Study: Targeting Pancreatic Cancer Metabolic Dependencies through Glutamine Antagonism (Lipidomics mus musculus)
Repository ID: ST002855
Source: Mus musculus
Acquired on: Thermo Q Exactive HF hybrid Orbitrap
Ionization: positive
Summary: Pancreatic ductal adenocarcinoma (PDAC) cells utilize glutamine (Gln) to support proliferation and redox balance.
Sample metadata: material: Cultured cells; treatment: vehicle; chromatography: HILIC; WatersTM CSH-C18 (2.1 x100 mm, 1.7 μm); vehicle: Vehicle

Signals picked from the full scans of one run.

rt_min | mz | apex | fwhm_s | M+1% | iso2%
3.20 | 460.2799 | 2.0e4 | 8 | - | -
3.22 | 512.2193 | 4.0e4 | 8 | 44 | -
3.22 | 359.2478 | 2.1e4 | 9 | - | -
3.22 | 445.3330 | 1.4e4 | 5 | - | -
3.24 | 530.3586 | 4.9e4 | 8 | 28 | 7
3.24 | 496.1879 | 2.9e4 | 7 | - | -
3.24 | 415.2118 | 2.1e4 | 47 | - | -
3.26 | 556.3975 | 3.7e4 | 8 | 33 | -
3.26 | 353.2477 | 1.9e4 | 7 | - | -
3.29 | 462.2960 | 4.6e4 | 7 | 27 | -
3.29 | 484.2778 | 3.2e4 | 7 | 22 | -
3.31 | 377.2663 | 4.6e4 | 12 | 26 | -
3.31 | 464.3139 | 2.8e4 | 9 | 28 | -
3.31 | 409.3501 | 2.0e4 | 12 | - | -
3.33 | 355.3320 | 3.4e4 | 46 | - | -
3.33 | 473.2650 | 2.7e4 | 42 | - | -
3.33 | 389.2668 | 1.7e4 | 7 | - | -
3.35 | 363.3105 | 8.5e4 | 8 | 24 | -
3.40 | 425.2148 | 4.0e4 | 46 | - | -
3.42 | 466.3293 | 1.3e5 | 7 | - | -
3.42 | 537.8791 | 1.2e5 | 18 | - | -
3.42 | 488.3113 | 3.6e4 | 5 | - | -
3.42 | 355.2825 | 3.0e4 | 4 | - | -
3.42 | 510.2935 | 2.1e4 | 5 | - | -
3.44 | 544.3690 | 1.3e5 | 12 | - | -
3.46 | 490.3375 | 3.7e4 | 12 | - | -
3.48 | 362.1816 | 1.7e5 | 8 | - | -
3.48 | 358.5566 | 1.6e5 | 8 | - | -
3.48 | 411.3078 | 1.3e5 | 8 | - | -
3.48 | 358.3450 | 6.4e4 | 10 | - | -
3.52 | 384.2075 | 4.3e4 | 29 | - | -
3.54 | 403.2817 | 1.4e5 | 6 | - | -
3.54 | 611.1846 | 5.4e4 | 10 | - | -
3.57 | 425.2147 | 5.5e4 | 34 | - | -
3.57 | 540.3172 | 2.9e4 | 50 | - | -
3.57 | 699.2560 | 2.0e4 | 5 | - | -
3.59 | 677.4584 | 6.2e4 | 12 | 46 | -
3.59 | 361.2348 | 2.2e4 | 324 | - | -
3.63 | 546.3535 | 1.5e5 | 8 | 26 | -
3.63 | 631.3314 | 2.5e4 | 5 | - | -
3.63 | 628.5004 | 1.5e4 | 5 | - | -
3.65 | 474.2499 | 3.3e4 | 5 | 30 | -
3.65 | 438.3793 | 1.7e4 | 99 | - | -
3.68 | 554.1764 | 9.1e4 | 8 | 37 | 26
3.68 | 584.4737 | 2.1e4 | 9 | 35 | -
3.68 | 595.2030 | 2.0e4 | 7 | 42 | -
3.68 | 503.3288 | 1.7e4 | 7 | - | -
3.70 | 371.1014 | 8.7e4 | 17 | 23 | 18
3.70 | 550.3872 | 6.2e4 | 7 | 34 | -
3.70 | 354.3367 | 2.7e4 | 8 | 26 | -
3.70 | 355.2824 | 2.6e4 | 7 | - | -
3.70 | 376.3190 | 2.5e4 | 8 | - | -
3.70 | 437.3239 | 1.5e4 | 13 | 29 | -
3.70 | 383.2759 | 1.5e4 | 11 | - | -
3.72 | 372.2874 | 5.2e4 | 7 | 27 | -
3.72 | 412.3899 | 1.9e4 | 7 | 29 | -
3.74 | 398.3055 | 1.4e5 | 5 | - | -
3.74 | 397.2927 | 1.2e5 | 7 | 17 | -
3.74 | 375.3106 | 4.8e4 | 7 | - | -
3.74 | 357.3001 | 4.2e4 | 7 | 23 | -
3.74 | 540.4476 | 2.8e4 | 8 | 32 | -
3.77 | 482.3245 | 1.1e5 | 7 | 27 | -
3.77 | 504.3065 | 3.4e4 | 7 | 25 | -
3.77 | 416.0508 | 2.8e4 | 5 | - | -
3.77 | 526.2886 | 1.9e4 | 7 | 29 | -
3.79 | 403.2821 | 2.0e5 | 5 | 26 | -
3.79 | 407.3998 | 2.4e4 | 7 | 39 | -
3.79 | 419.2563 | 2.0e4 | 7 | 32 | -
3.79 | 353.2459 | 1.7e4 | 9 | - | -
3.79 | 354.2491 | 1.6e4 | 67 | - | -
3.81 | 382.3106 | 1.9e5 | 7 | 32 | 3
3.81 | 496.4213 | 3.5e4 | 8 | 28 | -
3.81 | 440.3641 | 3.3e4 | 5 | - | -
3.83 | 399.3086 | 9.5e4 | 8 | 24 | -
3.83 | 377.3264 | 3.6e4 | 8 | 20 | -
3.83 | 429.2979 | 2.3e4 | 5 | 30 | -
3.85 | 401.3417 | 4.2e4 | 5 | - | -
3.88 | 452.3947 | 4.3e4 | 7 | 24 | -
3.88 | 628.1958 | 2.8e4 | 5 | 39 | 29
3.88 | 371.3263 | 1.7e4 | 7 | 22 | -
3.90 | 685.2042 | 1.5e4 | 110 | 64 | -
3.94 | 508.3768 | 6.2e4 | 7 | 30 | -
3.94 | 539.3849 | 3.4e4 | 7 | 32 | -
3.94 | 425.3240 | 2.9e4 | 8 | - | -
3.96 | 374.3784 | 2.0e5 | 7 | 27 | 4
3.96 | 353.2666 | 1.1e5 | 7 | - | -
3.96 | 408.3686 | 2.6e4 | 8 | - | -
3.96 | 391.3421 | 2.5e4 | 5 | - | -
3.99 | 351.2509 | 3.4e4 | 15 | 18 | -
3.99 | 395.2562 | 1.9e4 | 7 | 20 | -
4.01 | 444.3802 | 5.7e4 | 7 | 28 | -
4.01 | 365.3892 | 5.4e4 | 7 | 28 | -
4.01 | 408.3088 | 4.1e4 | 7 | 27 | -
4.03 | 387.2796 | 1.0e5 | 7 | 29 | -
4.03 | 560.4004 | 4.6e4 | 5 | 37 | -
4.03 | 436.3939 | 1.9e4 | 7 | 34 | -
4.03 | 487.3609 | 1.9e4 | 7 | - | -
4.05 | 363.2870 | 1.4e5 | 13 | 24 | -
4.05 | 624.2370 | 1.5e4 | 109 | - | -
4.07 | 670.3099 | 3.1e4 | 7 | 33 | -
